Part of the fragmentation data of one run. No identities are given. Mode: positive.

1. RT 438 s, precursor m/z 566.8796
strong (>30%): 283.2629
medium (5-30%): 95.0874 133.0883 177.1115 284.2671 311.2944 333.1930 525.2802 565.3509
weak (<5%): 109.1023 215.0177 285.2688 463.2517 564.3326

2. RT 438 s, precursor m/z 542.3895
strong (>30%): 283.2621
medium (5-30%): 133.0842 284.2652
weak (<5%): 89.0611 95.0874 123.1175 137.1344 175.1448 205.1297 285.2707 333.1885 377.2142 421.2378 441.2839

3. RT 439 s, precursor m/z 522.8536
strong (>30%): 283.2623
medium (5-30%): 89.0609 133.0889 284.2654 521.3431
weak (<5%): 95.0856 109.1003 124.0850 285.2737 377.2110 421.2398 455.2444 457.2817 520.3721

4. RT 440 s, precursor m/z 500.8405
strong (>30%): 283.2626
medium (5-30%): 95.0851 284.2664
weak (<5%): 89.0594 133.0863 177.1109 285.2673 375.2022 377.2100

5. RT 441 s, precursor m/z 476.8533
strong (>30%): 283.2637
medium (5-30%): 95.0839 105.0703 109.1001 133.0882 251.0492 284.2662 307.1111 308.1152 475.3428
weak (<5%): 159.1165 181.0876 221.1406 321.2544

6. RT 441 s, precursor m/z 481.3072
strong (>30%): 283.2631 481.3127
medium (5-30%): 81.0730 98.1064 124.0807 125.1020 133.1056 198.0414 223.1649 283.2191 284.2667 285.2703 333.1899 343.2710

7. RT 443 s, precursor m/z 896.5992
strong (>30%): 896.6026
medium (5-30%): 109.1052 133.0860 165.0908 194.1267 277.1480 283.2509 284.2602 285.2649 311.3000 340.1900 397.2216 409.2595 893.5610

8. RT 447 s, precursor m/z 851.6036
strong (>30%): 851.6044
medium (5-30%): 79.0577 124.0820 184.0745 229.1394 243.2159 267.2553 311.2989 474.3117 507.2451 535.3235 847.5355 848.5167 849.5560

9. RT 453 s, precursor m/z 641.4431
strong (>30%): 95.0864 133.0863 151.1050 161.0960 185.0751 211.0987 227.1063 243.1736 311.2932 312.2964 345.2076 395.2057 606.3876 639.4550

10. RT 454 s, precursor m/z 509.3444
strong (>30%): 509.3429
medium (5-30%): 119.0846 159.1155 183.0967 196.0652 197.0794 253.1082 283.2645 313.2754 319.2216 506.3466 507.3340
weak (<5%): 175.1542 201.1614

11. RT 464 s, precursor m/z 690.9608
strong (>30%): 311.2940
medium (5-30%): 133.0868 312.2976 689.4538
weak (<5%): 163.1474 177.1149 313.3015 331.1738 377.2154 421.2455

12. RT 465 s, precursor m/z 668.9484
strong (>30%): 311.2943
medium (5-30%): 133.0869 184.0742 312.2967
weak (<5%): 89.0600 134.0881 177.1115 185.0768 313.2997 377.2101 421.2359 666.4339 666.7859 667.1282

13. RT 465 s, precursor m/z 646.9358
strong (>30%): 311.2940
medium (5-30%): 133.0872 312.2977
weak (<5%): 89.0603 177.1125 313.3006 377.2164 421.2391

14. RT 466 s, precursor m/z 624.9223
strong (>30%): 311.2944
medium (5-30%): 133.0864 312.2984 622.0295
weak (<5%): 177.1131 313.3017 421.2379 623.0303

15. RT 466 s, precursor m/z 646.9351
strong (>30%): 311.2938
medium (5-30%): 312.2969
weak (<5%): 89.0597 133.0855 134.0866 161.1346 177.1111 221.1398 313.2981 317.1646

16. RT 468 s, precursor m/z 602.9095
strong (>30%): 311.2943
medium (5-30%): 133.0861 312.2979
weak (<5%): 89.0609 313.3004

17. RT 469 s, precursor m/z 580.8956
strong (>30%): 311.2943
medium (5-30%): 312.2977
weak (<5%): 133.0854 177.1127 313.3013 333.1891 377.2164

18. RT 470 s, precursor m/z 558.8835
strong (>30%): 311.2945
medium (5-30%): 312.2971
weak (<5%): 109.1011 133.0861 313.3008 377.2148

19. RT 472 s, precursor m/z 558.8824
strong (>30%): 311.2941
medium (5-30%): 95.0860 133.0872 233.1187 263.1629 312.2980 313.3062 321.2415 333.1941 349.2761 377.2122 557.3762
weak (<5%): 164.0973 303.1436

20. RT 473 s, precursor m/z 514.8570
strong (>30%): 311.2946
medium (5-30%): 83.0882 133.0881 245.1364 312.2982 313.2974
weak (<5%): 95.0865 97.0657 135.1126 145.1144 147.1148 218.2037 227.1281 329.1584

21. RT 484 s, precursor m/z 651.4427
strong (>30%): 649.4305 651.4430
medium (5-30%): 107.0865 123.1130 184.0717 197.0804 211.0953 227.1254 311.2932 395.2045 463.3411 478.3630 491.3344 505.3466

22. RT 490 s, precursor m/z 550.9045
strong (>30%): 211.0948 549.3749
medium (5-30%): 89.0616 97.1010 115.1105 133.0862 177.1107 267.1202 307.1460 333.1901 369.2537 371.2363 377.2120 445.3156

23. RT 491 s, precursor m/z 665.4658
strong (>30%): 665.4595
medium (5-30%): 211.0951 409.2195 477.3533 505.3484 663.4764
weak (<5%): 184.0749 189.1113 227.1257 387.2323 410.2229 455.3720 506.3545 662.4684

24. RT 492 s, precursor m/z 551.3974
strong (>30%): 551.3911
medium (5-30%): 85.1006 109.0656 119.0833 143.0635 173.1519 371.2343 377.2108 387.2655 393.1607 505.3376 548.3636 549.3702 549.4095

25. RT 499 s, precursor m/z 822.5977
strong (>30%): 822.5950
medium (5-30%): 177.1152 223.1284 233.1165 233.1694 311.2981 329.1581 339.3290 383.2148 477.3457 808.7015 818.5417 819.5624 820.5636

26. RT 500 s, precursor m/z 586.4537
strong (>30%): 149.0938 167.1062 195.1007 261.1486 293.1764 294.1788 295.1924 307.1841 333.1643 582.9063 583.3248 583.4019 583.9082 584.0887

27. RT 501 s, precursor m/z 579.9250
strong (>30%): 115.1128 173.1526 369.2618 577.4084 578.4135
medium (5-30%): 117.0923 174.1561 249.1479 311.2931 321.1456 372.2423 427.3092 429.2884 543.3881

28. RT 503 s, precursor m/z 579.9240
strong (>30%): 295.1546 577.4091 578.4142
medium (5-30%): 115.1140 117.0909 125.0973 165.0903 173.1515 175.1344 273.1474 369.2589 387.2795 445.3086 543.3856

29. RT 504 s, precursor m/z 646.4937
strong (>30%): 646.4940
medium (5-30%): 347.2189 644.4643
weak (<5%): 125.1004 133.0938 227.1238 233.1692 245.1355 280.1961 317.1683 319.1812 361.1923 364.2248 643.4571

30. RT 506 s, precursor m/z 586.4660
strong (>30%): 149.0950 157.1018 179.1066 193.1264 227.1260 229.1154 233.1191 249.1104 307.1878 315.1507 333.1693 334.1708 549.4122 550.4195

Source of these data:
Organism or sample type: Homo sapiens
Acquired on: maXis
Study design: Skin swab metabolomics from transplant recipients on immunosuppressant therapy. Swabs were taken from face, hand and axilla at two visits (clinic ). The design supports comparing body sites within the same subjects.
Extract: methanol 100%
Material: hand skin swab
Clinical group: transplant recipients, chronic illness
Method: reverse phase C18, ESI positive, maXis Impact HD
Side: Right
Treatment: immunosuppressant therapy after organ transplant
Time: lab visit
Data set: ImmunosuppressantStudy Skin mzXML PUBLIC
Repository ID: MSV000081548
